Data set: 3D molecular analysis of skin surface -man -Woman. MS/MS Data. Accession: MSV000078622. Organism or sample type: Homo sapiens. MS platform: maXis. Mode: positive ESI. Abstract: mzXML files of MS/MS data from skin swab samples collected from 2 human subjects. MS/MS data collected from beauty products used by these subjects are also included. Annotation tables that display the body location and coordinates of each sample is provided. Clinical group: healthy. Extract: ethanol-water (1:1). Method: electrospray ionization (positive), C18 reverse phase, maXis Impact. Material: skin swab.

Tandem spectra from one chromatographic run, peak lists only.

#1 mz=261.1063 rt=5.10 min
[
(96.994,46)
(98.990,69)
(215.138,60)
(218.935,100)
(238.117,85)
(258.248,69)
(259.008,57)
(259.085,64)
(259.109,49)
(261.110,63)
]

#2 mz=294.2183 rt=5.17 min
[
(115.079,14)
(134.114,26)
(142.135,21)
(156.997,14)
(160.136,100)
(160.179,17)
(191.144,17)
(205.007,22)
(207.132,16)
(245.036,15)
(247.130,16)
(250.987,21)
(254.089,22)
(257.184,17)
(257.251,15)
(268.146,23)
(275.277,16)
(281.062,15)
]

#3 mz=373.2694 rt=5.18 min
[
(113.062,19)
(135.003,19)
(136.980,23)
(145.192,21)
(148.954,28)
(176.224,19)
(190.770,22)
(206.123,24)
(217.150,19)
(253.097,19)
(254.249,100)
(255.251,33)
(268.029,19)
(268.942,24)
(269.030,25)
(313.225,24)
(327.651,31)
(346.042,21)
]

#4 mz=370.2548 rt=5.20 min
[
(131.005,18)
(178.839,18)
(216.946,13)
(231.149,20)
(239.054,16)
(253.217,17)
(254.212,20)
(254.248,100)
(255.124,16)
(281.011,18)
(285.002,17)
(311.165,19)
(321.035,16)
(339.323,12)
(348.389,11)
(351.209,12)
(355.073,13)
(367.662,13)
]

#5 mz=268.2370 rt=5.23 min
[
(95.089,58)
(102.936,47)
(137.819,47)
(152.907,57)
(171.025,39)
(197.188,47)
(204.839,51)
(205.004,39)
(208.150,45)
(230.088,43)
(231.094,48)
(231.143,57)
(235.905,70)
(238.248,100)
(244.967,48)
(251.169,47)
(252.252,54)
(258.136,45)
]

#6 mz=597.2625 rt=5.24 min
[
(103.057,53)
(135.007,60)
(204.110,45)
(213.126,61)
(233.071,55)
(250.130,56)
(267.169,71)
(308.259,51)
(309.251,44)
(346.012,59)
(348.040,48)
(415.166,74)
(432.871,54)
(463.674,47)
(535.113,54)
(579.320,45)
(581.319,55)
(595.343,100)
]

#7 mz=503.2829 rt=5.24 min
[
(103.966,83)
(193.057,76)
(209.056,71)
(243.875,71)
(293.213,75)
(294.202,63)
(329.172,71)
(351.893,69)
(408.049,61)
(412.006,73)
(428.053,63)
(441.296,71)
(445.986,75)
(455.313,73)
(483.274,100)
(487.325,68)
(501.244,71)
(503.281,93)
]

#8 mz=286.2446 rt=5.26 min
[
(100.042,12)
(101.994,13)
(108.082,17)
(131.007,17)
(134.965,13)
(154.937,15)
(198.192,14)
(229.223,17)
(233.238,17)
(238.251,25)
(239.256,17)
(250.255,17)
(251.078,12)
(267.742,14)
(268.263,100)
(269.150,19)
(269.265,25)
(278.143,21)
]

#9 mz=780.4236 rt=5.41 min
[
(171.116,41)
(225.939,38)
(252.176,44)
(342.151,41)
(380.967,55)
(392.976,39)
(422.252,46)
(435.264,43)
(437.193,100)
(438.197,64)
(441.295,39)
(494.238,41)
(537.463,39)
(586.123,50)
(633.089,43)
(652.762,48)
(661.260,41)
(736.227,40)
]

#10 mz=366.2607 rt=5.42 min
[
(105.075,87)
(132.055,87)
(193.088,75)
(229.066,89)
(232.079,92)
(245.110,70)
(264.907,75)
(305.209,85)
(306.263,74)
(323.125,91)
(336.886,85)
(347.250,72)
(349.199,100)
(351.259,75)
(358.878,74)
(363.264,85)
(363.348,85)
(364.338,75)
]

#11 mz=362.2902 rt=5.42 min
[
(131.044,53)
(161.102,91)
(184.044,93)
(201.153,57)
(281.135,76)
(293.108,65)
(298.306,62)
(299.038,54)
(309.703,57)
(326.309,63)
(330.051,87)
(334.152,71)
(343.267,69)
(344.315,100)
(345.315,66)
(354.185,59)
(359.138,66)
(360.225,60)
]

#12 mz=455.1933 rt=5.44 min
[
(154.101,100)
(281.138,88)
(302.964,69)
(303.941,80)
(305.097,71)
(309.209,71)
(327.140,68)
(330.141,93)
(335.871,73)
(354.091,71)
(359.278,81)
(361.200,83)
(396.178,71)
(423.234,69)
(429.446,75)
(443.284,76)
(453.206,69)
(453.265,97)
]

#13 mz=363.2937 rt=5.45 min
[
(117.094,80)
(187.911,58)
(209.156,58)
(232.088,57)
(237.221,72)
(273.155,55)
(279.077,57)
(287.051,77)
(295.155,98)
(298.746,55)
(301.176,72)
(323.125,54)
(327.255,69)
(344.308,55)
(359.255,80)
(361.034,77)
(361.230,100)
(361.291,58)
]

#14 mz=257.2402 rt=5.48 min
[
(105.059,74)
(134.058,83)
(177.028,81)
(199.124,87)
(204.996,74)
(205.189,77)
(233.992,96)
(237.040,100)
(237.184,89)
]

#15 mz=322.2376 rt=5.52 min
[
(160.199,25)
(167.182,84)
(188.132,82)
(189.023,100)
(227.080,46)
(263.161,52)
(280.268,39)
(287.921,61)
(304.253,82)
(305.170,59)
(314.999,11)
(320.123,79)
]

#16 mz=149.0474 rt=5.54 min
[
(93.016,24)
(105.035,78)
(123.975,25)
(124.110,33)
(131.059,15)
(131.824,40)
(132.068,60)
(132.112,71)
(133.067,36)
(135.924,47)
(140.109,61)
(147.094,100)
]

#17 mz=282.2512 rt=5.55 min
[
(119.099,28)
(121.114,96)
(123.104,81)
(159.143,100)
(167.860,64)
(214.036,98)
(219.026,87)
(252.274,70)
(254.276,96)
(264.269,96)
(265.195,85)
(265.253,72)
(266.304,96)
]

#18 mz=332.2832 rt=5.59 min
[
(108.128,6)
(132.868,8)
(149.063,20)
(185.946,25)
(220.897,23)
(225.111,32)
(266.282,41)
(275.742,33)
(281.852,29)
(284.303,29)
(286.276,44)
(289.128,12)
(292.117,48)
(296.297,100)
(297.292,41)
(314.184,40)
(314.300,45)
(315.317,45)
]

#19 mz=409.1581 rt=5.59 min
[
(109.105,92)
(136.931,86)
(221.154,68)
(223.103,81)
(223.162,71)
(226.097,54)
(250.936,61)
(258.053,56)
(305.108,68)
(306.266,78)
(320.308,100)
(321.217,53)
(366.175,81)
(369.908,75)
(370.107,81)
(378.372,81)
(407.210,81)
(407.258,64)
]

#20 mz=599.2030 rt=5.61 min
[
(125.101,53)
(128.056,57)
(142.942,48)
(147.076,57)
(194.085,46)
(227.137,54)
(244.111,51)
(311.129,100)
(367.337,46)
(397.105,52)
(408.246,58)
(411.239,58)
(428.103,51)
(521.324,61)
(561.291,52)
(595.346,48)
(596.385,51)
(597.322,49)
]

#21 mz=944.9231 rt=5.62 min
[
(273.151,100)
(278.156,75)
(296.860,78)
(311.130,76)
(344.884,96)
(374.319,65)
(410.787,65)
(425.176,64)
(437.171,64)
(561.315,64)
(611.265,80)
(622.385,71)
(627.279,75)
(882.373,67)
(896.138,67)
(911.284,93)
(915.482,100)
(941.470,71)
]

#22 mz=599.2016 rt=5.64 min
[
(105.075,71)
(191.881,71)
(193.099,68)
(194.959,76)
(265.040,84)
(289.139,65)
(302.070,100)
(311.231,81)
(333.087,76)
(377.313,82)
(387.821,81)
(389.658,74)
(403.991,81)
(423.151,76)
(509.317,66)
(551.392,74)
(576.078,73)
(579.347,68)
]

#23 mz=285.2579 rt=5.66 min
[
(81.032,100)
(151.075,80)
(181.161,73)
(200.206,80)
(223.097,66)
(227.008,52)
(243.229,57)
(243.943,68)
(254.869,41)
(265.159,98)
(265.247,91)
(267.146,61)
(268.269,61)
(283.143,48)
(283.274,87)
]

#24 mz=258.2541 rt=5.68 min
[
(99.892,13)
(123.942,5)
(128.009,41)
(133.088,30)
(163.982,5)
(166.984,28)
(199.008,26)
(216.009,25)
(217.991,35)
(223.106,44)
(224.962,29)
(227.059,34)
(250.237,11)
(256.299,100)
]

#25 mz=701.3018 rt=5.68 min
[
(155.105,82)
(207.072,84)
(211.069,100)
(215.062,64)
(253.049,64)
(337.957,79)
(341.172,84)
(342.884,71)
(359.024,66)
(369.139,76)
(394.077,81)
(437.999,76)
(445.994,64)
(556.319,63)
(597.318,64)
(615.651,61)
(621.084,71)
(637.015,66)
]

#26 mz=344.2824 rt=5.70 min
[
(99.984,18)
(158.840,21)
(196.872,21)
(207.052,23)
(209.156,19)
(248.301,24)
(255.230,100)
(255.279,25)
(256.234,32)
(257.012,27)
(273.055,28)
(281.829,23)
(282.284,29)
(300.161,22)
(300.909,26)
(305.243,21)
(308.300,19)
(326.305,20)
]

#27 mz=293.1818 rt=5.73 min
[
(98.063,14)
(114.942,15)
(139.908,13)
(142.126,14)
(147.088,24)
(160.135,100)
(161.132,32)
(240.040,15)
(250.945,18)
(257.187,19)
(258.193,15)
(265.111,16)
(273.220,16)
(274.227,15)
(275.233,16)
(289.067,15)
(291.199,14)
(291.277,14)
]

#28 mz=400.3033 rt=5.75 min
[
(99.049,100)
(107.092,92)
(109.100,87)
(139.116,91)
(153.197,79)
(154.095,70)
(201.933,60)
(223.094,72)
(281.246,64)
(282.240,79)
(286.091,94)
(319.116,83)
(343.285,81)
(357.152,75)
(357.269,59)
(358.150,72)
(380.333,89)
(398.339,98)
]

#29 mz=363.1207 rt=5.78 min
[
(122.075,91)
(126.102,70)
(179.054,72)
(204.085,78)
(241.958,57)
(245.135,100)
(263.138,72)
(268.028,65)
(276.926,57)
(305.177,96)
(309.807,83)
(310.357,57)
(317.685,74)
(321.149,59)
(325.213,63)
(343.127,65)
(361.192,61)
(361.232,98)
]

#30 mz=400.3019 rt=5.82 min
[
(95.089,32)
(97.104,30)
(144.993,25)
(208.139,27)
(212.157,40)
(218.855,26)
(243.095,27)
(281.249,100)
(282.256,32)
(282.282,60)
(283.251,34)
(284.276,27)
(291.152,33)
(312.060,30)
(353.095,33)
(353.193,29)
(366.746,34)
(398.328,63)
]

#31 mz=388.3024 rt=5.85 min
[
(87.933,22)
(145.879,19)
(149.027,21)
(170.994,23)
(221.113,25)
(241.064,23)
(255.174,24)
(269.251,100)
(269.286,19)
(270.252,37)
(271.250,21)
(293.220,22)
(344.186,32)
(350.345,30)
(351.053,25)
(363.715,21)
(366.190,25)
(385.719,30)
]

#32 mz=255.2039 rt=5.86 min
[
(95.054,100)
(113.102,64)
(121.083,46)
(127.148,25)
(131.087,59)
(134.963,57)
(135.132,19)
(137.061,48)
(152.086,68)
(193.999,75)
(211.142,59)
(211.983,68)
(214.969,74)
(215.930,55)
(223.147,20)
(234.044,16)
(235.098,62)
(237.233,38)
]

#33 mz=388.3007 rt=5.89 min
[
(269.246,100)
(270.244,32)
(271.866,27)
(280.954,22)
(309.867,19)
(327.251,43)
(330.260,36)
(342.173,30)
(345.187,40)
(345.238,29)
(349.124,32)
(349.176,35)
(367.200,19)
(370.264,40)
(385.161,23)
(386.247,40)
(386.294,40)
(386.327,42)
]

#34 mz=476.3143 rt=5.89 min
[
(107.088,27)
(107.987,23)
(168.105,37)
(205.129,25)
(252.926,28)
(261.185,29)
(268.162,24)
(273.144,21)
(283.263,100)
(284.269,21)
(285.267,24)
(288.181,32)
(357.247,27)
(387.163,22)
(412.967,35)
(432.180,33)
(439.329,27)
(459.304,21)
]

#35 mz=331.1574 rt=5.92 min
[
(105.073,49)
(189.170,38)
(193.099,42)
(203.108,45)
(213.054,51)
(214.858,43)
(215.059,42)
(237.190,31)
(238.132,39)
(243.018,37)
(244.914,31)
(264.301,48)
(265.140,50)
(289.156,100)
(290.948,38)
(313.211,35)
(329.089,31)
(329.245,37)
]

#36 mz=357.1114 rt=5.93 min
[
(121.105,75)
(155.807,44)
(193.126,72)
(194.920,61)
(269.243,56)
(290.887,74)
(296.305,75)
(304.777,61)
(314.014,74)
(323.213,75)
(338.335,69)
(340.350,74)
(341.305,75)
(354.304,46)
(355.133,36)
(355.178,64)
(355.292,100)
(355.365,87)
]

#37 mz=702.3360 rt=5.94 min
[
(171.916,54)
(343.212,59)
(357.151,100)
(377.224,52)
(387.249,49)
(396.284,66)
(521.151,49)
(548.000,64)
(557.234,63)
(586.956,57)
(621.412,53)
(643.607,55)
(652.441,54)
(664.159,49)
(692.365,55)
(699.402,76)
(699.439,81)
(700.399,51)
]

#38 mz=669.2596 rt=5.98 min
[
(98.026,20)
(201.131,21)
(223.260,18)
(244.161,22)
(334.235,18)
(355.147,100)
(356.158,36)
(357.152,18)
(357.200,20)
(358.146,18)
(359.156,23)
(373.130,20)
(485.105,20)
(499.133,17)
(514.120,26)
(557.267,21)
(579.042,20)
(666.823,21)
]

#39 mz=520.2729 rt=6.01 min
[
(258.174,82)
(272.917,69)
(301.051,54)
(349.132,64)
(361.241,72)
(362.005,61)
(385.227,60)
(417.745,66)
(449.257,63)
(458.784,52)
(458.840,64)
(462.205,55)
(483.099,63)
(513.249,58)
(517.282,85)
(517.320,100)
(517.383,55)
(518.320,60)
]

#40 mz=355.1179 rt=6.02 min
[
(93.041,26)
(153.089,26)
(167.133,34)
(185.233,24)
(269.245,29)
(296.288,28)
(297.124,25)
(297.196,29)
(297.296,37)
(313.181,100)
(314.186,73)
(331.196,95)
(334.181,28)
(338.341,33)
(352.314,28)
(353.219,25)
(353.299,43)
(353.365,32)
]

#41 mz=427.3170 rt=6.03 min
[
(121.101,20)
(195.100,18)
(278.206,17)
(287.186,19)
(297.165,17)
(300.068,19)
(322.310,100)
(323.024,17)
(323.315,85)
(323.347,19)
(324.318,41)
(367.146,17)
(384.189,23)
(389.268,20)
(424.749,20)
(425.374,35)
(425.438,20)
(425.738,20)
]

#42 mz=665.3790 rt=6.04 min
[
(235.144,42)
(341.187,33)
(372.158,42)
(457.349,38)
(464.243,34)
(487.285,35)
(493.203,32)
(501.270,35)
(513.308,38)
(525.270,31)
(558.141,47)
(573.001,31)
(579.119,37)
(583.144,31)
(662.298,33)
(662.503,31)
(663.292,40)
(663.357,100)
]

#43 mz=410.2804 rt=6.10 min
[
(132.103,65)
(133.081,70)
(173.079,52)
(199.079,68)
(237.111,63)
(249.001,53)
(259.997,56)
(311.804,55)
(336.784,53)
(349.058,66)
(350.305,65)
(351.132,56)
(368.899,58)
(369.148,76)
(369.240,56)
(386.158,100)
(392.286,61)
(407.969,68)
]

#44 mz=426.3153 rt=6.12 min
[
(107.090,27)
(183.809,24)
(202.154,22)
(207.104,19)
(227.917,28)
(230.931,21)
(293.026,23)
(322.309,100)
(323.313,40)
(340.137,30)
(351.132,20)
(365.901,23)
(369.125,23)
(371.165,24)
(401.252,20)
(409.264,22)
(415.211,19)
(419.186,20)
]

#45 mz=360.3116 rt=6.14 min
[
(129.984,10)
(161.138,56)
(213.077,77)
(232.079,57)
(233.077,64)
(270.255,56)
(300.092,100)
(307.961,93)
(310.951,54)
(314.889,57)
(318.019,16)
(341.235,51)
(341.309,57)
(343.743,11)
(353.051,62)
(358.731,43)
]

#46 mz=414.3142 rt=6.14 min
[
(114.052,89)
(129.076,96)
(137.133,76)
(148.952,96)
(216.849,78)
(281.238,91)
(295.268,100)
(296.264,74)
(317.660,76)
(325.224,78)
(353.178,96)
(354.226,72)
(371.163,94)
(373.250,94)
(391.407,78)
(393.173,74)
(399.237,76)
(411.343,89)
]

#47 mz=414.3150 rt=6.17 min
[
(97.106,73)
(109.105,78)
(126.892,68)
(128.836,80)
(135.123,78)
(139.093,73)
(281.252,100)
(287.027,73)
(299.065,73)
(305.174,97)
(310.313,77)
(312.190,73)
(312.352,78)
(341.253,83)
(351.150,83)
(354.915,73)
(360.217,87)
(388.264,72)
]

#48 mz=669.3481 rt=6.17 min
[
(239.140,69)
(270.972,66)
(314.727,100)
(317.196,58)
(324.840,63)
(382.226,64)
(384.170,76)
(399.190,60)
(453.341,60)
(491.265,82)
(510.117,66)
(569.719,66)
(574.312,60)
(581.204,58)
(597.401,61)
(608.149,69)
(653.399,70)
(663.379,72)
]

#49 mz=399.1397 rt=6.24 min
[
(131.009,24)
(142.940,21)
(144.184,22)
(148.115,25)
(203.088,21)
(209.018,33)
(265.085,30)
(283.263,100)
(296.343,27)
(311.312,22)
(316.983,26)
(320.276,22)
(321.053,28)
(333.178,21)
(335.036,30)
(338.707,22)
(383.304,22)
(397.284,22)
]

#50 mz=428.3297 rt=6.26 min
[
(123.119,26)
(124.137,25)
(149.059,40)
(212.006,29)
(249.227,23)
(253.207,23)
(309.278,100)
(311.990,25)
(322.309,21)
(341.165,24)
(366.140,23)
(369.185,21)
(372.166,23)
(383.300,21)
(385.172,30)
(385.219,24)
(426.214,34)
(426.366,25)
]

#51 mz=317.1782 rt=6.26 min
[
(99.088,16)
(204.093,14)
(217.885,18)
(222.883,17)
(237.092,5)
(245.063,13)
(251.270,14)
(256.138,19)
(273.134,18)
(277.171,17)
(297.162,12)
(299.020,13)
(313.852,14)
(315.224,100)
(315.327,5)
]

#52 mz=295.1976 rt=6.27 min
[
(90.986,20)
(133.108,22)
(136.091,21)
(151.114,19)
(153.099,18)
(158.965,18)
(160.136,100)
(161.139,38)
(192.132,25)
(199.140,22)
(231.203,21)
(233.110,17)
(240.139,20)
(249.236,18)
(257.249,34)
(277.220,20)
(278.216,36)
(293.243,84)
]

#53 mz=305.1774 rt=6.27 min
[
(121.028,58)
(148.913,77)
(220.974,92)
(237.055,65)
(239.103,58)
(247.991,63)
(253.122,88)
(274.178,75)
(285.277,69)
(301.075,31)
(303.129,100)
(303.195,65)
]

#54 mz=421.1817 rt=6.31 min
[
(117.038,4)
(135.924,6)
(222.919,5)
(267.250,4)
(275.108,4)
(295.032,6)
(300.212,4)
(302.088,4)
(316.226,4)
(341.073,5)
(341.158,4)
(341.267,100)
(342.270,17)
(355.020,3)
(359.255,4)
(419.141,7)
(419.241,4)
(419.300,5)
]

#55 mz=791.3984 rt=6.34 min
[
(150.967,69)
(205.934,74)
(242.001,55)
(274.185,54)
(300.965,64)
(328.909,66)
(371.153,53)
(372.346,68)
(373.349,55)
(391.195,55)
(443.203,100)
(445.206,56)
(497.215,54)
(633.344,54)
(692.324,63)
(702.788,76)
(720.336,56)
(770.277,59)
]

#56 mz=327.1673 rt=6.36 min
[
(115.092,31)
(173.158,41)
(188.992,43)
(192.950,31)
(213.056,39)
(229.156,28)
(229.214,26)
(266.259,25)
(267.273,39)
(276.165,41)
(279.196,33)
(285.276,100)
(285.317,25)
(297.093,39)
(311.308,32)
(324.345,39)
(325.249,31)
(325.321,35)
]

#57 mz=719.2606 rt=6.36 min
[
(159.118,76)
(220.138,67)
(255.050,67)
(311.201,70)
(315.250,84)
(337.225,79)
(353.267,73)
(385.145,75)
(415.247,65)
(481.207,71)
(481.841,92)
(533.535,86)
(571.192,68)
(602.680,100)
(625.421,70)
(675.509,68)
(681.315,83)
(717.430,70)
]

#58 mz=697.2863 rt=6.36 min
[
(157.099,37)
(193.110,52)
(212.169,40)
(237.160,42)
(259.891,55)
(320.297,35)
(341.246,52)
(343.237,34)
(371.166,100)
(464.381,47)
(483.165,34)
(509.420,36)
(575.132,39)
(645.845,35)
(662.401,47)
(675.044,51)
(694.923,43)
(695.411,40)
]

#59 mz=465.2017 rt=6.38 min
[
(191.011,6)
(196.964,6)
(207.095,7)
(239.045,8)
(280.814,7)
(364.068,6)
(366.140,6)
(372.961,7)
(384.165,6)
(384.997,8)
(385.292,100)
(386.295,19)
(418.677,7)
(425.187,12)
(425.676,9)
(442.205,11)
(443.192,13)
(463.306,7)
]

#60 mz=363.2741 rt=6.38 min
[
(89.064,93)
(172.127,23)
(210.130,33)
(232.036,77)
(232.097,47)
(251.087,54)
(289.226,49)
(302.146,56)
(305.181,100)
(340.199,82)
]
